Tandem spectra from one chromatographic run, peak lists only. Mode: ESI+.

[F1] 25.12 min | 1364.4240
[1189.3425,33]
[1203.0287,60]
[1249.6008,57]
[1277.1617,100]
[1299.9414,24]
[1300.9432,30]
[1314.6965,27]
[1316.5931,46]
[1326.1151,25]
[1338.5648,69]

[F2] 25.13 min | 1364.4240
[425.2823,57]
[1166.3242,16]
[1188.1752,22]
[1231.7296,68]
[1273.1044,38]
[1314.8583,85]
[1319.0219,33]
[1323.2683,19]
[1329.2141,34]
[1345.7072,100]

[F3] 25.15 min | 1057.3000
[281.1154,38]
[355.0918,100]
[356.1742,82]
[357.0758,78]
[429.1899,34]
[430.1484,38]
[431.0765,43]
[504.1401,34]
[505.1511,34]
[1040.1978,41]

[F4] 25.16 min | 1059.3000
[281.0455,46]
[355.0469,71]
[356.0403,100]
[357.0535,89]
[357.9887,66]
[430.1553,54]
[431.0999,45]
[432.1023,49]
[505.1035,50]
[506.0709,46]

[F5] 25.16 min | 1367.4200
[281.0252,49]
[325.0844,36]
[327.0935,38]
[355.1157,68]
[371.0695,94]
[429.2277,100]
[430.1788,35]
[445.2459,96]
[503.0587,47]
[519.2894,43]

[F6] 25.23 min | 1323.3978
[149.0447,10]
[200.0710,6]
[207.0705,6]
[223.0646,15]
[237.0797,100]
[238.0791,25]
[311.0964,8]
[491.1022,7]
[930.9467,6]
[1201.8906,6]

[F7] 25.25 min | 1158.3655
[237.1710,100]
[238.0625,29]
[311.1218,54]
[311.9023,26]
[355.0778,43]
[371.1638,36]
[385.1269,22]
[429.0997,28]
[904.0804,28]
[1127.5624,23]

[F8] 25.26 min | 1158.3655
[223.0632,9]
[237.0798,100]
[311.0938,6]

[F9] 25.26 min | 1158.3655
[237.1112,100]
[311.0568,55]
[355.1555,20]
[371.1467,30]
[385.1747,22]
[445.1393,20]
[459.1463,23]
[829.2649,22]
[903.3943,20]
[1126.5913,16]

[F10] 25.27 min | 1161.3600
[93.9472,7]
[201.9653,7]
[207.0670,8]
[223.0648,8]
[237.0799,100]
[238.0806,39]
[239.0771,20]
[259.7913,7]
[296.1164,7]
[792.4441,8]

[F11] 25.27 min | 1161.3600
[237.1181,100]
[238.1346,21]
[239.1067,31]
[311.0344,41]
[371.1774,27]
[445.1884,21]
[535.1497,20]
[682.1428,25]
[683.2935,20]
[1072.9559,29]

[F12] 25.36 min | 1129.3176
[149.0449,62]
[221.0848,100]
[225.0432,56]
[281.0524,77]
[285.0098,31]
[299.0619,45]
[341.0181,81]
[355.0701,77]
[356.0724,33]
[359.0287,53]

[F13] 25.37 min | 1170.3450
[748.6522,47]
[1111.0603,62]
[1115.9794,45]
[1132.8866,43]
[1135.8823,100]
[1147.6113,40]
[1148.6451,35]
[1153.2128,73]
[1157.7720,47]
[1159.8401,46]

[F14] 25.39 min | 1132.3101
[281.0191,31]
[355.0728,75]
[356.0277,61]
[357.0289,72]
[429.0341,76]
[430.0679,76]
[431.0356,100]
[432.1073,40]
[505.1016,30]
[1115.2678,53]

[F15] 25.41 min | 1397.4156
[149.0450,5]
[163.0604,5]
[207.0683,4]
[223.0642,10]
[237.0800,100]
[238.0800,21]
[239.0755,6]
[311.0948,5]

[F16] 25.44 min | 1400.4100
[97.9532,6]
[207.0693,11]
[223.0655,10]
[237.0797,100]
[238.0805,28]
[239.0756,18]
[242.0480,6]
[700.6823,6]
[937.1599,6]
[942.6530,6]

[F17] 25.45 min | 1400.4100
[1129.2758,5]
[1350.2651,23]
[1351.2323,100]

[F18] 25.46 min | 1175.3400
[415.3627,26]
[707.6248,41]
[951.0892,40]
[1087.2375,48]
[1099.2341,22]
[1126.0090,22]
[1127.6024,31]
[1135.9403,100]
[1161.6324,37]
[1167.6967,43]

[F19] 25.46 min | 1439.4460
[341.0433,38]
[355.0474,100]
[358.9478,11]
[370.9546,42]
[429.0872,91]
[445.0864,44]
[503.2743,31]
[519.2279,26]
[1352.7458,19]
[1394.7257,10]

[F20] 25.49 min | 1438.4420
[1077.8192,49]
[1186.9437,62]
[1274.6919,44]
[1351.1414,58]
[1366.6848,44]
[1370.3087,42]
[1399.3866,47]
[1407.5604,95]
[1421.0309,64]
[1422.2544,100]

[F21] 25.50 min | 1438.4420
[918.3029,85]
[980.0537,45]
[1171.7166,60]
[1262.1456,100]
[1276.0853,67]
[1349.5563,38]
[1350.2703,66]
[1353.4254,71]
[1380.5554,42]
[1395.6447,51]

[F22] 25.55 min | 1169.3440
[487.5518,54]
[1085.5309,46]
[1110.0063,32]
[1113.6744,77]
[1114.3535,80]
[1130.8411,91]
[1147.5184,100]
[1149.6177,34]
[1156.8502,46]
[1160.4204,66]

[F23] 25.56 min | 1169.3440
[794.5431,43]
[1024.8604,41]
[1113.8307,100]
[1114.8184,55]
[1125.6804,72]
[1127.7023,48]
[1128.7118,59]
[1133.3632,72]
[1136.5394,32]
[1161.6768,40]

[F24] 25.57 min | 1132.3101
[341.0047,40]
[343.0943,31]
[355.0946,66]
[356.1026,49]
[357.0997,76]
[429.1054,58]
[430.0925,40]
[431.0984,100]
[432.1622,29]
[1115.2346,64]

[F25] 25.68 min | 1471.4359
[149.0458,5]
[207.0688,9]
[223.0636,10]
[237.0796,100]
[238.0804,18]
[239.0757,6]
[311.0987,4]

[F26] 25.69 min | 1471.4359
[1200.2938,5]
[1201.2480,9]
[1421.6010,14]
[1422.5342,69]
[1423.3708,100]

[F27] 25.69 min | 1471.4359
[163.0604,5]
[207.0693,8]
[223.0644,14]
[225.0428,5]
[237.0798,100]
[238.0799,14]
[311.0984,5]

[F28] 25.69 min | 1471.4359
[1199.3416,6]
[1200.3864,10]
[1420.8724,16]
[1421.6727,58]
[1422.4435,100]

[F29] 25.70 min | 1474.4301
[1202.6073,5]
[1203.3895,5]
[1423.6636,18]
[1424.6389,62]
[1425.4280,100]

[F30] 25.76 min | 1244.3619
[1053.7792,100]
[1202.4955,54]
[1205.5073,19]
[1207.9410,12]
[1210.3679,10]

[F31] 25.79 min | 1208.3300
[355.1399,46]
[357.1173,70]
[429.0790,54]
[430.0722,76]
[431.1095,100]
[432.1407,64]
[433.0936,43]
[505.2389,50]
[506.1321,49]
[1191.2832,49]

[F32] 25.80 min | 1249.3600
[594.0696,73]
[595.9173,53]
[1027.2030,25]
[1054.1979,47]
[1078.0404,35]
[1160.0452,69]
[1199.7073,53]
[1200.6943,100]
[1216.2727,70]
[1223.6978,41]

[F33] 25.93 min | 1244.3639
[1072.9476,28]
[1185.2845,44]
[1187.1493,48]
[1205.7529,87]
[1209.4583,41]
[1214.5527,60]
[1216.7761,42]
[1226.9336,100]
[1227.9557,61]
[1236.8165,64]

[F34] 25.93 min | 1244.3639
[279.2820,19]
[1113.4142,11]
[1155.7268,11]
[1192.8773,17]
[1198.9875,12]
[1208.5880,18]
[1214.0903,10]
[1225.9730,100]
[1226.9352,35]
[1233.6729,13]

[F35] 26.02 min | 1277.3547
[149.0451,75]
[221.0847,100]
[225.0432,71]
[239.0956,28]
[281.0518,94]
[285.0101,41]
[299.0618,62]
[341.0182,63]
[355.0703,66]
[359.0294,44]

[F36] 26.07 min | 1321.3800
[875.8961,22]
[1261.8832,24]
[1266.6379,100]
[1271.7872,17]
[1286.8135,86]
[1303.0892,49]
[1310.3922,93]

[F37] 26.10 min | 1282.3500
[355.0491,91]
[356.0587,83]
[357.1247,99]
[429.1459,58]
[430.1478,85]
[431.0724,100]
[432.1181,67]
[505.1294,68]
[506.1547,52]
[1265.2592,56]

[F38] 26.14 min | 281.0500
[265.0203,19]
[266.9992,3]
[281.0518,100]

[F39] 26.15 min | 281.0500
[170.9791,13]
[205.0323,27]
[206.1249,54]
[207.0945,94]
[221.0615,17]
[239.2249,13]
[245.1980,16]
[246.2603,18]
[263.2610,100]
[264.2688,19]

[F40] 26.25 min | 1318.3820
[899.0118,31]
[1201.4832,26]
[1234.5374,33]
[1264.9746,36]
[1268.5320,51]
[1277.9308,73]
[1281.2335,31]
[1283.7053,100]
[1301.4087,66]
[1307.5347,25]

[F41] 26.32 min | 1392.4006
[504.9229,37]
[1058.9781,33]
[1140.9911,40]
[1325.6292,31]
[1344.8162,30]
[1375.1351,87]
[1376.1947,100]
[1383.3907,37]
[1389.7469,57]
[1390.4846,30]

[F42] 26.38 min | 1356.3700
[355.0502,10]
[356.0648,7]
[357.0862,9]
[358.1416,5]
[429.0812,7]
[430.1243,10]
[431.1354,13]
[432.1873,8]
[433.1754,5]
[1356.3839,100]

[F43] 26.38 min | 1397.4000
[431.2222,35]
[878.9039,18]
[951.1273,32]
[1220.8625,36]
[1333.4590,51]
[1379.2163,14]
[1379.8608,36]
[1385.2782,22]
[1388.0712,17]
[1392.6959,100]

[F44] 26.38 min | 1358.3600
[357.1111,100]
[359.0577,49]
[429.0981,67]
[430.1967,63]
[431.1563,85]
[432.1316,92]
[433.1353,50]
[506.1381,53]
[507.2023,59]
[1340.9557,57]

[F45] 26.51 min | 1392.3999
[1263.0413,14]
[1276.2584,86]
[1328.2197,27]
[1330.0573,42]
[1333.6553,100]
[1340.9697,21]
[1355.8549,36]
[1374.8981,25]
[1376.2883,15]
[1383.4958,99]

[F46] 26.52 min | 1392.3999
[1065.7085,61]
[1329.8970,100]
[1332.1820,81]
[1356.3632,41]
[1357.5226,38]
[1360.5735,33]
[1363.5569,44]
[1369.4761,32]
[1371.5629,54]
[1374.9761,35]

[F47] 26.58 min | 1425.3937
[149.0452,78]
[207.0330,33]
[221.0847,100]
[225.0433,69]
[281.0518,100]
[285.0101,39]
[299.0622,52]
[341.0182,72]
[355.0702,54]
[359.0298,43]

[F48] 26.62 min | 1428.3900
[341.0390,32]
[355.0447,95]
[356.0216,48]
[357.0057,51]
[429.0786,100]
[430.0735,70]
[431.0874,58]
[503.1356,50]
[504.1898,38]
[505.0759,37]

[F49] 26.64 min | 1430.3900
[149.0455,100]
[151.0410,67]
[156.8549,60]
[225.0413,79]
[226.0434,71]
[260.9423,60]
[281.0537,76]
[341.0179,65]
[769.4756,62]
[805.4246,68]

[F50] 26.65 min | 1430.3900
[343.0895,38]
[355.1083,53]
[357.0563,71]
[429.1183,52]
[430.2048,100]
[431.1548,87]
[432.1535,45]
[504.1151,41]
[505.1616,49]
[506.2723,37]

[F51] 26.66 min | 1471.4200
[691.1223,39]
[1383.2378,31]
[1402.9719,37]
[1410.9611,56]
[1413.3990,74]
[1422.3892,44]
[1424.2228,100]
[1429.5663,44]
[1436.0580,27]
[1442.1289,40]

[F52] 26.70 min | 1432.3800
[355.0641,49]
[356.0441,52]
[357.0152,87]
[358.0918,60]
[358.9576,59]
[429.2115,49]
[430.1645,68]
[431.0569,100]
[432.1073,66]
[433.0156,45]

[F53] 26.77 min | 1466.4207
[1187.1694,31]
[1402.3993,66]
[1408.4656,23]
[1410.1183,88]
[1411.9362,100]
[1412.8759,44]
[1424.2195,63]
[1429.6638,59]
[1436.3375,24]

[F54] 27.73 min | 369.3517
[135.1039,60]
[161.1493,66]
[189.2267,54]
[203.1717,57]
[233.2203,65]
[243.2052,100]
[257.2390,59]
[259.2591,51]
[287.2803,67]
[369.3497,63]

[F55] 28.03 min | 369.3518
[135.1290,62]
[147.1236,52]
[161.1639,74]
[189.1939,56]
[203.2148,55]
[233.2644,78]
[243.2279,100]
[257.2681,58]
[259.2790,62]
[287.2861,65]

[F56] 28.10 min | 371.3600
[190.1537,53]
[204.1735,61]
[234.2175,62]
[244.1921,100]
[245.1912,71]
[258.2113,52]
[259.2412,77]
[260.2374,66]
[288.2706,53]
[289.2639,62]

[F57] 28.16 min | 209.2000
[139.0897,37]
[148.9943,100]
[153.1893,14]
[167.0490,50]
[191.1390,95]

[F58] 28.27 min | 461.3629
[85.0798,34]
[99.0559,37]
[113.1243,8]
[141.0814,83]
[148.9771,13]
[155.1514,61]
[289.1040,100]
[303.1028,87]
[307.1578,38]
[321.2092,30]

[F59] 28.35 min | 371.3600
[204.1911,51]
[216.2301,54]
[243.2289,46]
[244.2141,100]
[245.2109,59]
[258.2643,64]
[259.2594,50]
[260.2708,71]
[274.2812,57]
[288.3096,61]

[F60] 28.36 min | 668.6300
[311.3698,5]
[369.4026,30]
[370.3866,100]
[371.3858,61]
[650.5734,7]
[651.5531,11]

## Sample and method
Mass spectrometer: LTQ Velos ETD
Run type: pooled QC
Method: lipidomics LC-MS/MS positive mode
Data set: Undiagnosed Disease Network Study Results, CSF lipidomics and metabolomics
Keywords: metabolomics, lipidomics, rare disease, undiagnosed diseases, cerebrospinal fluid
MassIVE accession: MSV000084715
